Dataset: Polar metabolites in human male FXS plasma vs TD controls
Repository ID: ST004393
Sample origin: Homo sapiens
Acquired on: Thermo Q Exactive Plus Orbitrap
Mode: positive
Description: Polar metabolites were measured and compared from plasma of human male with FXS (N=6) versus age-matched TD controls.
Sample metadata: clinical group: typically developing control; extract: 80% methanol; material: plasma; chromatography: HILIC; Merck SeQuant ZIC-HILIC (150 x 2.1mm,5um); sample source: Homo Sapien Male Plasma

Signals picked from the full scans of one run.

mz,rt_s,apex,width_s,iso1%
663.452,110,6.0e5,7,37
614.535,110,5.4e5,10,55
592.493,110,5.3e5,9,29
521.420,111,2.2e6,13,34
251.200,111,1.0e6,14,17
87.399,111,9.7e5,8,-
523.436,111,8.3e5,11,32
495.404,111,6.4e5,11,28
493.388,111,5.4e5,11,32
808.583,113,5.9e6,14,50
485.289,113,3.0e6,11,32
502.316,113,2.4e6,13,32
84.396,113,2.0e6,6,-
834.599,113,1.3e6,13,60
519.404,113,8.7e5,13,32
539.430,113,7.8e5,11,39
223.169,113,7.8e5,16,14
836.613,113,7.4e5,13,53
792.589,113,6.7e5,13,49
91.055,113,6.5e5,24,-
530.347,113,6.4e5,13,35
295.226,113,5.3e5,17,-
782.568,114,2.8e7,13,48
784.583,114,2.3e7,14,47
810.599,114,8.5e6,17,48
806.568,114,7.2e6,14,51
756.553,114,3.5e6,16,45
585.270,114,3.1e6,13,37
768.588,114,2.2e6,16,44
794.604,114,1.6e6,16,48
766.573,114,1.6e6,14,51
742.573,114,1.2e6,17,41
87.176,114,1.0e6,13,-
467.373,114,8.6e5,13,28
244.190,114,8.0e5,11,-
209.153,114,6.8e5,11,-
87.063,114,6.5e5,11,-
305.159,114,5.6e5,8,-
758.568,116,9.4e7,16,48
786.599,116,2.4e7,18,46
469.388,116,2.2e6,13,30
780.552,116,2.1e6,16,56
226.180,116,1.7e6,11,16
772.584,116,1.4e6,16,54
744.553,116,1.1e6,14,50
730.537,116,1.0e6,11,47
465.357,116,8.2e5,13,33
744.588,116,7.8e5,17,39
84.285,117,4.8e6,14,-
393.285,117,3.5e6,10,26
376.259,117,2.1e6,10,24
84.284,117,1.5e6,17,-
732.553,117,1.3e6,17,50
299.138,117,6.7e5,11,21
734.568,117,6.1e5,21,-
84.509,117,5.7e5,14,-
105.070,118,1.1e6,11,-
415.211,118,7.4e5,11,-
246.152,118,5.7e5,9,-
387.180,120,6.6e6,10,24
404.206,120,2.1e6,10,29
432.238,120,1.4e6,10,21
243.183,120,6.7e5,10,30
84.395,120,5.2e5,10,-
701.558,123,2.6e6,16,49
228.196,123,2.2e6,21,13
288.253,123,6.5e5,16,-
675.543,124,1.7e6,16,42
729.590,124,9.6e5,18,39
315.133,124,9.4e5,10,19
158.154,124,8.2e5,10,-
689.558,124,7.0e5,17,43
731.605,124,5.1e5,28,49
286.143,126,6.0e6,11,20
703.574,126,5.3e6,24,46
240.115,126,1.4e6,11,15
86.097,126,1.4e6,13,-
520.508,126,9.2e5,49,-
811.665,126,5.2e5,30,57
136.062,127,3.1e6,6,-
104.107,127,2.1e6,9,-
184.073,127,2.0e6,31,6
502.292,127,8.5e5,10,35
568.339,127,7.8e5,13,38
480.309,127,6.8e5,10,31
524.371,128,2.7e7,11,29
544.339,128,6.4e6,11,34
478.292,128,2.6e6,10,23
546.355,128,2.5e6,11,38
204.105,128,1.4e6,9,9
480.344,128,9.5e5,13,33
426.357,128,9.5e5,11,24
424.342,128,5.2e5,11,42
522.356,130,1.8e7,11,29
400.342,130,6.6e5,11,32
289.118,130,5.9e5,10,-
520.339,131,5.8e7,13,30
510.355,131,1.8e6,11,28
496.339,133,1.2e8,11,26
290.268,133,1.0e7,10,16
